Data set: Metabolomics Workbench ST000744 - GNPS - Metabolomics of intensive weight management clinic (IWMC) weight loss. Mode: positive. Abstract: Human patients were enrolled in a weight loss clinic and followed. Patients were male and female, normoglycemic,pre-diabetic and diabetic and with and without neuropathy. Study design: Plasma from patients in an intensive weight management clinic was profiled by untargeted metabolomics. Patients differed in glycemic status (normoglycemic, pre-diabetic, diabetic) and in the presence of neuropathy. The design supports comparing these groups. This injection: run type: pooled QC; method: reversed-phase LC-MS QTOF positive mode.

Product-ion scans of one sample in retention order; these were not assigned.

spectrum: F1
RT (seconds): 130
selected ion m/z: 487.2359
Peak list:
133.041 (1)
149.034 (1)
151.051 (3)
179.001 (1)
217.099 (12)
235.108 (23)
281.071 (20)
427.204 (1)
431.175 (1)
452.393 (1)
469.216 (1)
469.412 (1)
470.384 (1)
487.237 (100)

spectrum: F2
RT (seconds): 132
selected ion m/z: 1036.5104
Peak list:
119.085 (3)
397.200 (4)
411.184 (4)
531.273 (100)
547.273 (4)
548.299 (50)
1036.515 (54)

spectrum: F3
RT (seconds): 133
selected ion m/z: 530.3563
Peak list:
86.095 (3)
233.169 (2)
274.275 (55)
341.307 (18)
347.306 (2)
347.326 (8)
399.314 (6)
427.257 (3)
445.327 (2)
471.297 (100)
489.324 (6)
489.350 (3)
513.422 (5)

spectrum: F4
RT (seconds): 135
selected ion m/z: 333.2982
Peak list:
59.065 (15)
81.070 (4)
89.061 (35)
97.064 (13)
148.037 (16)
149.060 (24)
150.062 (12)
151.094 (100)
161.127 (8)
213.035 (9)
232.102 (20)
255.007 (15)
274.140 (11)
284.226 (11)
284.273 (16)
316.189 (34)
316.259 (34)

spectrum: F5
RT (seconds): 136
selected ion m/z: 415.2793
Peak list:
119.085 (6)
295.195 (100)
313.210 (6)
355.220 (22)
415.281 (17)

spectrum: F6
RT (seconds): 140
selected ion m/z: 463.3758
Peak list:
59.062 (1)
149.027 (1)
184.074 (1)
223.062 (2)
281.050 (3)
285.236 (1)
286.245 (1)
297.082 (1)
301.136 (4)
301.152 (4)
342.033 (1)
345.206 (1)
355.075 (1)
403.214 (24)
405.305 (1)
417.369 (3)
417.389 (1)
419.328 (2)
427.314 (1)
427.364 (4)
428.304 (3)
428.353 (1)
430.084 (2)
445.371 (5)
445.394 (2)
446.103 (1)
446.126 (1)
463.377 (100)

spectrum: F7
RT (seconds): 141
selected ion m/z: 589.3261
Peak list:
59.063 (11)
311.256 (5)
531.273 (1)
572.496 (1)
589.329 (100)

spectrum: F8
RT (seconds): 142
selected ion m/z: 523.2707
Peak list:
59.063 (8)
184.072 (3)
185.076 (1)
219.069 (1)
220.131 (1)
235.147 (1)
321.213 (1)
327.189 (1)
331.149 (2)
345.269 (1)
379.285 (1)
403.213 (12)
445.411 (1)
463.159 (2)
463.199 (1)
463.228 (4)
463.307 (1)
469.411 (4)
487.407 (2)
505.336 (1)
505.428 (18)
506.381 (1)
506.447 (1)
521.719 (1)
523.273 (100)

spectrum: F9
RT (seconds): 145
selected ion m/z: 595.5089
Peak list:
139.114 (2)
185.119 (3)
263.242 (2)
277.218 (3)
279.230 (8)
295.230 (2)
297.247 (2)
316.202 (3)
317.113 (6)
375.359 (3)
391.357 (16)
393.371 (2)
403.358 (3)
405.371 (11)
421.371 (4)
435.347 (18)
436.355 (2)
463.377 (3)
523.451 (2)
541.460 (5)
542.476 (4)
559.471 (51)
560.477 (24)
577.484 (100)
578.494 (14)

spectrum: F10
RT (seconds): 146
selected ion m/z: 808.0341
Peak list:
487.284 (26)
544.620 (2)
546.356 (100)
547.355 (11)
748.472 (5)
808.044 (31)

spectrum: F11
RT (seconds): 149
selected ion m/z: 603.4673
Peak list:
321.211 (94)
339.221 (3)
603.468 (100)

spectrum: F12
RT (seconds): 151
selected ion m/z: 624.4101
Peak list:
59.062 (100)
184.077 (26)
281.063 (13)
506.281 (4)
519.416 (18)
561.457 (9)
571.445 (14)
571.470 (7)
589.432 (33)
589.470 (19)
589.495 (14)
606.461 (31)
607.454 (63)
607.504 (53)

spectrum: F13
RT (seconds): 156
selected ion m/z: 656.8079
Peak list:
337.025 (2)
393.085 (2)
525.179 (7)
526.180 (3)
527.184 (8)
581.238 (26)
582.250 (8)
583.250 (35)
584.255 (7)
637.307 (78)
638.313 (5)
639.312 (100)
640.314 (26)
648.299 (3)
654.331 (12)
656.811 (29)

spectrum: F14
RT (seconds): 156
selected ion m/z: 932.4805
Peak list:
581.241 (12)
637.307 (100)
654.332 (55)
932.488 (17)

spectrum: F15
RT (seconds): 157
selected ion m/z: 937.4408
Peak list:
301.141 (37)
659.289 (95)
937.444 (100)

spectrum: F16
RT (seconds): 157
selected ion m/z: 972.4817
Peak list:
525.180 (2)
581.244 (16)
582.245 (2)
637.305 (100)
638.311 (16)
654.332 (36)
655.336 (4)
972.484 (31)

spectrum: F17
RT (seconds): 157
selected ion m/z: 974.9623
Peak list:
581.241 (14)
582.242 (2)
637.306 (100)
638.306 (21)
639.309 (5)
640.315 (3)
654.327 (21)
655.342 (3)
659.289 (74)
660.294 (10)
966.447 (3)
974.960 (83)

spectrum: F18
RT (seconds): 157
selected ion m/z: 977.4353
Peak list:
659.289 (100)
660.289 (13)
977.441 (95)

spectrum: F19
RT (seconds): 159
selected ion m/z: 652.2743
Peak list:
184.072 (11)
322.201 (4)
579.204 (6)
579.245 (2)
592.460 (6)
617.473 (2)
635.288 (100)
635.365 (2)
637.284 (2)
637.316 (4)

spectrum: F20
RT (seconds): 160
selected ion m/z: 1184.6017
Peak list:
397.200 (5)
411.179 (2)
531.274 (100)
548.299 (10)
637.305 (12)
654.333 (5)
1184.600 (60)

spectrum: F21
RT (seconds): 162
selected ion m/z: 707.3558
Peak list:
71.063 (13)
177.142 (2)
184.072 (2)
356.056 (1)
429.238 (4)
429.326 (1)
553.270 (3)
619.171 (1)
637.311 (1)
647.134 (2)
647.190 (1)
647.311 (3)
647.471 (5)
659.295 (1)
690.378 (2)
707.361 (100)

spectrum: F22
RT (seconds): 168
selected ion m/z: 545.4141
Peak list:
59.062 (2)
119.087 (1)
229.000 (1)
321.231 (2)
436.386 (2)
445.320 (1)
485.216 (1)
485.257 (1)
527.422 (1)
527.477 (3)
528.441 (1)
545.415 (100)

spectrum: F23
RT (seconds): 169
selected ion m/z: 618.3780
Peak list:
88.076 (1)
88.113 (22)
119.086 (1)
263.131 (1)
337.237 (3)
338.244 (2)
339.248 (1)
340.250 (2)
400.187 (1)
455.345 (1)
531.260 (1)
531.281 (3)
558.343 (1)
616.520 (1)
618.374 (100)

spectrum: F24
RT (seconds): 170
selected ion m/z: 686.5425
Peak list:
88.111 (1)
133.088 (2)
149.023 (5)
167.036 (1)
177.113 (2)
184.077 (1)
205.091 (1)
279.162 (4)
299.291 (2)
391.285 (13)
459.281 (1)
503.376 (1)
564.324 (1)
613.418 (1)
627.357 (2)
648.405 (2)
651.506 (1)
669.474 (1)
669.536 (10)
686.543 (100)

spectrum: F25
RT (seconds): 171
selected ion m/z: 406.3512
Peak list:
59.062 (8)
81.071 (2)
117.089 (5)
129.067 (6)
156.138 (9)
177.106 (7)
221.143 (7)
255.188 (8)
346.023 (29)
347.228 (14)
371.301 (33)
371.319 (35)
388.366 (19)
389.318 (80)
389.343 (10)
406.351 (100)

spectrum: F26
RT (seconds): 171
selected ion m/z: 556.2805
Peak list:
159.080 (15)
175.015 (4)
207.029 (2)
209.030 (2)
223.063 (8)
224.066 (3)
225.060 (6)
231.077 (5)
267.001 (5)
268.001 (3)
268.997 (6)
281.050 (5)
282.052 (3)
283.050 (8)
355.072 (11)
356.073 (8)
357.069 (27)
371.103 (15)
372.104 (11)
373.100 (41)
447.121 (3)
483.191 (9)
521.136 (5)
539.147 (7)
539.256 (100)
556.277 (12)

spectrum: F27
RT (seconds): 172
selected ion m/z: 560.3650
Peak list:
59.063 (1)
104.107 (4)
125.135 (1)
146.985 (1)
207.170 (1)
225.065 (1)
253.224 (1)
355.315 (3)
359.068 (2)
375.103 (2)
501.296 (24)
501.319 (4)
524.464 (4)
525.413 (2)
542.470 (4)
543.464 (2)
558.362 (2)
560.373 (100)

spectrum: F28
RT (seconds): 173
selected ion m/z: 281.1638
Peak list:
57.072 (2)
121.030 (5)
122.036 (4)
123.032 (3)
149.023 (55)
150.027 (87)
151.028 (100)
205.090 (4)
206.088 (6)
207.092 (15)
245.227 (3)
248.990 (2)
263.234 (3)
265.016 (3)
281.166 (24)

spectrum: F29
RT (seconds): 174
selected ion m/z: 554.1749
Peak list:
207.032 (10)
223.064 (26)
266.999 (20)
281.051 (22)
297.083 (6)
341.019 (4)
355.071 (71)
371.103 (100)
429.089 (2)
445.123 (2)
519.140 (6)
537.153 (10)
537.442 (3)
554.178 (17)

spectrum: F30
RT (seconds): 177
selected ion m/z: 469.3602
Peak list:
59.062 (2)
88.114 (3)
89.062 (8)
102.069 (3)
133.084 (9)
177.110 (9)
199.123 (8)
225.259 (3)
280.239 (5)
340.204 (9)
348.713 (7)
357.338 (6)
388.374 (6)
399.357 (4)
405.382 (4)
406.371 (11)
406.387 (6)
409.261 (8)
409.281 (3)
416.360 (22)
433.371 (3)
434.372 (41)
451.344 (8)
452.339 (6)
452.374 (18)
452.392 (7)
460.848 (48)
469.359 (100)
